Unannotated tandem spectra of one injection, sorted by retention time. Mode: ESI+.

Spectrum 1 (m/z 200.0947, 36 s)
m/z (Th)	Rel. Int.
137.9666	100
128.0731	92
132.9689	82
153.0206	79
158.9590	74
140.0677	66
155.9703	66
114.9702	63
158.0017	63
146.9612	58
115.9773	55
176.9680	47
153.0533	45

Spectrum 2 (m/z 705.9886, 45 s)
m/z (Th)	Rel. Int.
644.0129	100
705.9800	50
602.0239	25
517.9928	18
286.9384	13
470.3459	12
685.9888	9
267.9343	8
539.9991	8
272.8940	8
645.9966	8
532.0883	7
411.9085	7
212.9203	6
601.9495	6
622.0300	6
625.2645	6
563.0057	6

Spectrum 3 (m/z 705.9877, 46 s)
m/z (Th)	Rel. Int.
644.0059	100
705.9786	83
602.0181	23
563.7844	13
645.0245	13
582.0084	12
609.9346	11
341.3189	11
585.1675	10
518.0150	10
536.9229	10
290.0112	8
581.7274	8
265.9708	8
613.9698	8
685.9477	8
690.9959	8
206.9706	7

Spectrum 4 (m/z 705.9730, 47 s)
m/z (Th)	Rel. Int.
644.0072	100
705.9814	71
602.0189	24
645.0017	15
455.9848	12
467.9530	10
502.4589	10
274.9458	9
583.9757	9
518.0091	8
584.0751	8
685.9758	8
287.9514	8
296.0103	8
444.7712	8
498.9670	8
524.7020	8
226.9544	7

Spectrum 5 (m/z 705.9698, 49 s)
m/z (Th)	Rel. Int.
644.0160	100
602.0242	11
582.0305	10
283.0742	8
84.0785	7
645.0137	7
540.8660	7
385.9074	7
436.8983	7
89.1008	6
566.9993	6
652.1512	6
663.9039	6
704.0161	6
491.1044	6
619.9701	6
432.9744	6
482.3364	6

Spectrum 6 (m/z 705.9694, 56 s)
m/z (Th)	Rel. Int.
644.0091	100
602.0230	60
603.0300	36
88.1137	20
84.0779	18
645.0198	17
88.0669	16
84.9560	15
182.9686	15
453.3451	14
315.9953	13
311.9495	12
531.9522	12
563.6970	11
582.0296	11
669.8491	11
393.9669	11
432.7724	11

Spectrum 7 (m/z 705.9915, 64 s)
m/z (Th)	Rel. Int.
705.9812	100
644.0095	63
602.0274	15
323.0213	12
337.7504	7
684.8942	7
644.9821	7
237.0879	7
643.0851	7
420.0588	6
345.9243	6
366.8345	6
287.9492	6
600.1348	6
267.9384	5
353.9635	5
593.7479	5
690.0057	5

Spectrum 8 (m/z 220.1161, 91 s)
m/z (Th)	Rel. Int.
220.1189	100
184.0923	24
90.0540	16
202.1037	16
124.0728	16
85.0612	9
202.1263	9
98.0206	9
107.0502	8
147.1187	8
185.9883	8
182.9028	7
196.9191	7
198.0142	7
103.0737	7
195.9727	5

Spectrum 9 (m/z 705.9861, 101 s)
m/z (Th)	Rel. Int.
644.0134	100
602.0245	28
497.9883	12
332.8966	11
84.9597	9
622.0288	9
518.0193	9
595.8381	9
686.0203	9
645.0178	8
309.9592	8
685.9634	8
582.0104	8
307.9559	7
517.9693	7
571.2394	7
543.3643	7
486.7472	6

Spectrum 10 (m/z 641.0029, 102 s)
m/z (Th)	Rel. Int.
641.0019	100
602.0266	37
539.9998	18
624.2544	13
245.9436	12
244.9878	12
312.0258	11
501.7308	11
615.9103	11
542.0059	10
604.5439	10
310.9220	9
352.0162	9
227.9984	9
252.8238	8
556.9755	8
344.9921	7
444.0878	7

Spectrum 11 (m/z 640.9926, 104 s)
m/z (Th)	Rel. Int.
602.0231	100
568.8011	44
377.0198	28
624.0018	27
290.7995	23
462.9325	23
372.9825	21
417.0688	20
290.0070	19
518.0156	19
603.0732	19
358.9695	19
459.9727	19
516.8602	18
622.0058	18
559.9427	17
300.8334	16
558.0308	16

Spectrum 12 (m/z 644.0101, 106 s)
m/z (Th)	Rel. Int.
644.0106	100
641.0078	10
602.0220	5
641.5118	4
311.0026	3
618.0117	3
279.9793	3
406.0392	3
357.0516	2
371.9334	2
444.0107	2
559.0518	2
609.1589	2
161.0533	2
331.9518	2
337.0117	2
211.9031	2
341.9257	2

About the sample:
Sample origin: Homo sapiens
Mass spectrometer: maXis impact HD
Sample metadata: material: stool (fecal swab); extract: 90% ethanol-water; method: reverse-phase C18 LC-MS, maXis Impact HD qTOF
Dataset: American Gut Phase 1 - Metabolomics
Repository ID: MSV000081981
